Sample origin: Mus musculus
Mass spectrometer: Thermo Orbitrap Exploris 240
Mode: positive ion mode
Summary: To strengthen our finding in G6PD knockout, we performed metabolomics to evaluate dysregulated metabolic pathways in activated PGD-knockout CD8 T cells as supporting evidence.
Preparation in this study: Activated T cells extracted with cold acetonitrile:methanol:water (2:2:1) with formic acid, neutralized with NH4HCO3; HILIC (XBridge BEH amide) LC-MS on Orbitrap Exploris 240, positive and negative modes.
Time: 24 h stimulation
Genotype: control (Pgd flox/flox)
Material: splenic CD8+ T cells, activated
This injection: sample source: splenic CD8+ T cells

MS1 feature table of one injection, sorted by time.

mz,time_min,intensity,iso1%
489.904,15.44,1.9e5,-
640.863,15.44,1.6e5,-
705.903,15.44,1.6e5,-
664.901,15.44,1.4e5,-
639.874,15.44,1.4e5,-
269.016,15.44,1.2e5,-
635.880,15.44,1.2e5,-
226.993,15.45,5.5e5,-
476.934,15.45,4.5e5,-
570.917,15.45,4.0e5,-
541.897,15.45,3.1e5,-
494.887,15.45,2.4e5,-
477.923,15.45,1.6e5,-
641.853,15.45,1.2e5,-
535.889,15.47,2.8e5,-
544.907,15.47,2.5e5,-
582.898,15.47,2.4e5,-
708.914,15.47,2.2e5,-
465.866,15.47,1.7e5,-
588.871,15.47,1.6e5,-
475.867,15.47,1.5e5,-
742.911,15.47,1.5e5,-
653.422,15.47,1.5e5,-
732.875,15.47,1.3e5,-
547.458,15.47,1.3e5,-
400.928,15.47,1.2e5,-
599.862,15.47,1.1e5,-
546.956,15.48,5.3e5,-
599.939,15.48,4.0e5,-
268.984,15.48,3.4e5,-
623.900,15.48,2.2e5,-
558.860,15.48,1.7e5,-
328.901,15.48,1.1e5,-
517.935,15.50,6.1e5,-
612.985,15.50,4.3e5,-
294.939,15.50,2.9e5,-
693.922,15.50,2.6e5,-
268.982,15.50,1.7e5,-
559.438,15.50,1.7e5,-
559.850,15.50,1.4e5,-
629.872,15.50,1.4e5,-
758.885,15.50,1.4e5,-
505.954,15.51,5.5e5,-
534.976,15.51,3.9e5,-
611.919,15.51,3.3e5,-
628.884,15.51,3.1e5,-
464.953,15.51,2.8e5,-
377.946,15.51,2.1e5,-
694.989,15.51,1.9e5,-
546.391,15.51,1.5e5,-
212.972,15.51,1.3e5,-
670.874,15.51,1.3e5,-
558.937,15.53,5.0e5,-
652.921,15.53,3.2e5,-
640.940,15.53,3.1e5,49
681.942,15.53,3.0e5,-
226.980,15.53,2.8e5,-
292.949,15.53,2.7e5,-
516.869,15.53,1.4e5,-
600.439,15.53,1.4e5,-
538.942,15.53,1.1e5,-
898.929,15.54,1.7e5,-
518.436,15.54,1.6e5,-
746.904,15.54,1.5e5,-
752.877,15.54,1.2e5,-
587.958,15.56,4.2e5,-
187.004,15.56,2.6e5,-
515.032,15.56,2.1e5,-
628.393,15.56,1.8e5,-
547.380,15.56,1.4e5,-
606.957,15.56,1.3e5,-
399.426,15.56,1.2e5,-
616.901,15.57,2.6e5,-
474.002,15.57,2.1e5,-
493.974,15.57,2.1e5,-
482.418,15.57,2.0e5,-
523.908,15.57,1.8e5,-
469.949,15.59,2.9e5,-
775.926,15.59,2.0e5,-
128.949,15.59,1.8e5,-
374.950,15.59,1.8e5,-
639.874,15.59,1.5e5,-
727.926,15.59,1.5e5,-
506.456,15.59,1.4e5,-
686.923,15.60,4.6e5,-
470.926,15.60,4.0e5,-
470.437,15.60,3.0e5,-
269.016,15.60,2.8e5,-
792.966,15.60,1.5e5,-
657.980,15.60,1.5e5,-
292.968,15.62,2.9e5,-
575.977,15.62,2.8e5,-
684.926,15.62,2.7e5,-
374.975,15.62,2.4e5,-
387.933,15.62,1.9e5,-
456.987,15.62,1.8e5,-
413.267,15.62,1.8e5,-
387.446,15.62,1.7e5,-
375.958,15.63,7.7e5,-
128.950,15.63,5.4e5,-
432.985,15.63,4.7e5,-
350.987,15.63,4.5e5,-
575.412,15.63,4.0e5,-
459.922,15.63,3.9e5,-
226.981,15.63,3.3e5,-
292.949,15.63,3.3e5,-
628.959,15.63,2.9e5,-
172.980,15.63,2.8e5,-
812.899,15.63,2.7e5,-
374.947,15.63,2.4e5,-
734.924,15.63,2.3e5,-
616.979,15.63,2.2e5,-
710.963,15.63,2.0e5,-
751.886,15.63,2.0e5,-
278.944,15.63,1.9e5,-
687.424,15.63,1.8e5,-
229.050,15.63,1.4e5,-
730.896,15.65,3.9e5,-
541.953,15.65,3.4e5,-
592.940,15.65,2.6e5,-
669.961,15.65,2.4e5,-
657.903,15.65,2.3e5,-
598.872,15.65,2.1e5,-
456.946,15.65,1.7e5,-
600.970,15.65,1.7e5,-
844.882,15.65,1.6e5,-
163.133,15.65,1.5e5,-
892.922,15.65,1.4e5,-
914.904,15.66,4.4e5,-
336.986,15.66,2.9e5,-
920.465,15.66,2.9e5,-
698.904,15.66,2.6e5,-
792.891,15.66,2.4e5,-
792.400,15.66,2.2e5,-
816.927,15.66,2.1e5,-
874.404,15.66,2.0e5,88
186.985,15.66,2.0e5,-
686.939,15.66,2.0e5,-
442.951,15.66,1.9e5,-
456.925,15.66,1.8e5,-
824.915,15.66,1.7e5,-
800.953,15.66,1.7e5,-
410.905,15.68,7.2e5,-
458.971,15.68,4.9e5,-
785.480,15.68,4.8e5,-
902.924,15.68,4.6e5,83
399.927,15.68,4.3e5,-
447.941,15.68,4.2e5,-
850.442,15.68,4.1e5,-
739.905,15.68,4.0e5,-
623.957,15.68,3.4e5,-
435.961,15.68,3.1e5,-
514.988,15.68,3.1e5,-
756.961,15.68,2.6e5,-
522.918,15.68,2.6e5,-
517.992,15.68,2.5e5,-
515.032,15.68,2.5e5,-
961.466,15.68,2.2e5,-
587.392,15.68,1.9e5,-
456.986,15.68,1.9e5,-
522.931,15.68,1.9e5,-
845.026,15.68,1.8e5,-
984.927,15.68,1.8e5,-
538.995,15.68,1.6e5,-
763.945,15.68,1.6e5,-
538.943,15.68,1.6e5,-
394.959,15.68,1.5e5,-
135.003,15.68,1.3e5,-
647.917,15.68,1.1e5,-
481.429,15.69,5.8e5,72
627.893,15.69,5.1e5,-
350.990,15.69,3.8e5,-
432.922,15.69,3.8e5,-
432.989,15.69,3.3e5,-
292.951,15.69,3.3e5,-
428.935,15.69,3.3e5,-
451.906,15.69,2.8e5,-
226.982,15.69,2.8e5,-
678.932,15.69,2.3e5,-
868.962,15.69,2.0e5,-
456.950,15.69,1.9e5,-
620.937,15.69,1.6e5,-
564.910,15.71,5.6e5,-
551.940,15.71,5.5e5,-
227.660,15.71,5.5e5,-
821.421,15.71,4.1e5,-
609.994,15.71,4.0e5,-
492.943,15.71,3.8e5,-
862.423,15.71,3.7e5,-
674.959,15.71,3.3e5,-
907.984,15.71,3.1e5,-
751.398,15.71,2.8e5,-
891.945,15.71,2.5e5,-
514.983,15.71,2.5e5,-
669.883,15.71,2.4e5,-
185.115,15.71,2.2e5,-
582.996,15.71,1.9e5,-
780.922,15.71,1.9e5,-
868.986,15.71,1.6e5,-
584.985,15.71,1.5e5,-
948.985,15.72,7.2e5,33
878.963,15.72,6.1e5,60
780.420,15.72,5.0e5,-
638.013,15.72,4.9e5,41
428.447,15.72,4.8e5,36
788.938,15.72,4.7e5,-
931.945,15.72,4.7e5,-
742.968,15.72,4.6e5,-
604.920,15.72,4.5e5,-
972.946,15.72,4.2e5,-
445.487,15.72,3.2e5,-
950.964,15.72,3.1e5,-
867.483,15.72,3.0e5,-
485.945,15.72,2.7e5,-
855.001,15.72,2.0e5,85
915.405,15.72,1.9e5,-
270.977,15.72,1.9e5,-
524.954,15.72,1.8e5,-
360.947,15.72,1.8e5,-
598.992,15.72,1.7e5,-
861.922,15.74,7.3e5,-
825.981,15.74,6.9e5,62
293.955,15.74,6.8e5,-
510.938,15.74,6.5e5,-
545.890,15.74,6.3e5,-
227.658,15.74,6.2e5,-
498.957,15.74,5.6e5,-
809.441,15.74,5.6e5,101
797.460,15.74,5.4e5,52
418.989,15.74,4.7e5,-
919.964,15.74,4.3e5,-
333.956,15.74,4.3e5,-
657.415,15.74,3.8e5,-
873.902,15.74,3.7e5,-
943.926,15.74,3.7e5,64
500.993,15.74,3.4e5,-
814.000,15.74,3.1e5,79
476.962,15.74,2.8e5,-
872.920,15.74,2.4e5,-
973.447,15.74,2.0e5,-
505.983,15.74,2.0e5,-
568.938,15.74,1.6e5,-
606.957,15.74,1.6e5,-
122.096,15.74,1.2e5,-
650.495,15.75,7.5e5,39
616.413,15.75,5.9e5,-
739.418,15.75,4.9e5,-
720.016,15.75,2.9e5,-
511.928,15.75,2.6e5,-
952.944,15.75,2.4e5,-
885.883,15.75,2.4e5,-
740.407,15.75,2.1e5,-
406.940,15.75,2.1e5,-
729.921,15.75,1.7e5,-
949.486,15.75,1.5e5,157
679.516,15.75,1.5e5,-
896.003,15.75,1.5e5,-
645.435,15.77,7.8e5,-
810.919,15.77,7.2e5,-
768.439,15.77,6.2e5,-
772.998,15.77,4.9e5,49
457.961,15.77,4.4e5,-
433.024,15.77,4.4e5,-
791.899,15.77,4.0e5,-
709.896,15.77,3.8e5,-
891.444,15.77,3.7e5,-
269.013,15.77,3.7e5,-
416.466,15.77,3.2e5,-
960.966,15.77,3.1e5,-
410.939,15.77,3.0e5,-
604.935,15.77,2.8e5,-
870.941,15.77,2.7e5,-
932.445,15.77,2.5e5,-
574.945,15.77,2.4e5,-
268.976,15.77,2.4e5,-
444.944,15.77,2.2e5,-
555.001,15.77,2.0e5,-
955.905,15.77,2.0e5,-
269.025,15.77,1.7e5,-
527.937,15.77,1.6e5,-
252.953,15.77,1.5e5,-
710.397,15.77,1.5e5,-
387.446,15.77,1.4e5,-
269.011,15.79,7.5e5,-
706.934,15.79,6.1e5,-
328.936,15.79,5.7e5,-
187.002,15.79,4.9e5,-
357.923,15.79,3.9e5,-
226.995,15.79,3.0e5,-
459.949,15.79,3.0e5,-
538.928,15.79,2.7e5,-
833.401,15.79,2.6e5,-
440.427,15.79,2.4e5,-
563.921,15.79,2.4e5,-
516.904,15.79,2.3e5,-
374.979,15.79,2.2e5,-
351.020,15.79,2.0e5,-
433.030,15.79,1.7e5,-
416.953,15.79,1.7e5,-
497.927,15.79,1.5e5,-
602.923,15.80,7.0e5,-
128.957,15.80,4.6e5,-
534.410,15.80,4.4e5,-
493.409,15.80,4.1e5,-
575.901,15.80,4.0e5,-
434.900,15.80,3.0e5,-
399.913,15.80,2.7e5,-
269.019,15.80,2.7e5,-
464.876,15.80,2.6e5,-
130.958,15.80,2.3e5,-
740.895,15.80,2.3e5,-
680.875,15.80,1.7e5,-
790.917,15.80,1.7e5,-
669.395,15.80,1.6e5,-
457.915,15.80,1.5e5,-
685.896,15.80,1.5e5,-
651.854,15.80,1.4e5,-
894.902,15.80,1.4e5,-
400.928,15.80,1.1e5,-
460.925,15.82,7.1e5,-
493.898,15.82,6.6e5,-
534.899,15.82,5.4e5,-
546.879,15.82,4.8e5,-
648.892,15.82,4.0e5,-
626.910,15.82,3.9e5,-
520.946,15.82,3.3e5,-
227.983,15.82,3.2e5,-
505.878,15.82,2.8e5,-
587.881,15.82,2.8e5,-
557.871,15.82,2.7e5,-
463.887,15.82,2.5e5,-
226.981,15.82,2.2e5,-
732.875,15.82,1.6e5,-
348.926,15.82,1.5e5,-
500.895,15.82,1.4e5,-
670.874,15.82,1.4e5,-
328.901,15.82,1.3e5,-
285.975,15.82,1.2e5,-
453.886,15.83,4.5e5,-
452.896,15.83,4.0e5,-
308.908,15.83,3.6e5,-
411.894,15.83,3.5e5,-
251.944,15.83,3.2e5,-
494.887,15.83,3.1e5,-
369.903,15.83,2.9e5,-
484.886,15.83,2.9e5,-
547.870,15.83,2.4e5,-
558.860,15.83,2.1e5,-
566.889,15.83,2.0e5,-
128.958,15.83,2.0e5,-
414.898,15.83,1.7e5,-
516.869,15.83,1.7e5,-
650.871,15.83,1.7e5,-
179.065,15.83,1.5e5,-
390.911,15.83,1.3e5,-
356.914,15.85,6.9e5,-
446.846,15.85,6.3e5,-
413.874,15.85,3.4e5,-
333.948,15.85,3.2e5,-
462.904,15.85,3.1e5,-
465.866,15.85,2.8e5,-
506.868,15.85,2.7e5,-
454.875,15.85,2.6e5,-
412.884,15.85,2.4e5,-
466.856,15.85,2.2e5,-
435.855,15.85,1.9e5,-
612.833,15.85,1.8e5,-
374.880,15.85,1.7e5,-
317.916,15.85,1.6e5,-
462.878,15.85,1.4e5,-
455.865,15.85,9.4e4,-
590.852,15.85,8.5e4,-
424.865,15.86,7.4e5,-
296.918,15.86,4.9e5,-
486.865,15.86,4.8e5,-
380.875,15.86,3.6e5,-
380.900,15.86,2.7e5,-
508.847,15.86,2.4e5,-
592.829,15.86,2.0e5,-
208.938,15.86,2.0e5,-
233.078,15.86,1.8e5,-
654.828,15.86,1.6e5,-
332.895,15.86,1.6e5,-
277.105,15.86,1.5e5,-
676.812,15.86,1.1e5,-
321.131,15.86,1.0e5,-
292.876,15.86,8.0e4,-
416.877,15.86,7.7e4,-
252.928,15.86,6.1e4,-
266.897,15.88,6.3e5,-
349.184,15.88,5.3e5,15
250.892,15.88,4.0e5,-
135.102,15.88,3.5e5,-
570.848,15.88,2.9e5,-
460.841,15.88,1.9e5,-
526.883,15.88,1.9e5,-
438.859,15.88,1.9e5,-
632.848,15.88,1.8e5,-
290.884,15.88,1.7e5,-
332.869,15.88,1.4e5,-
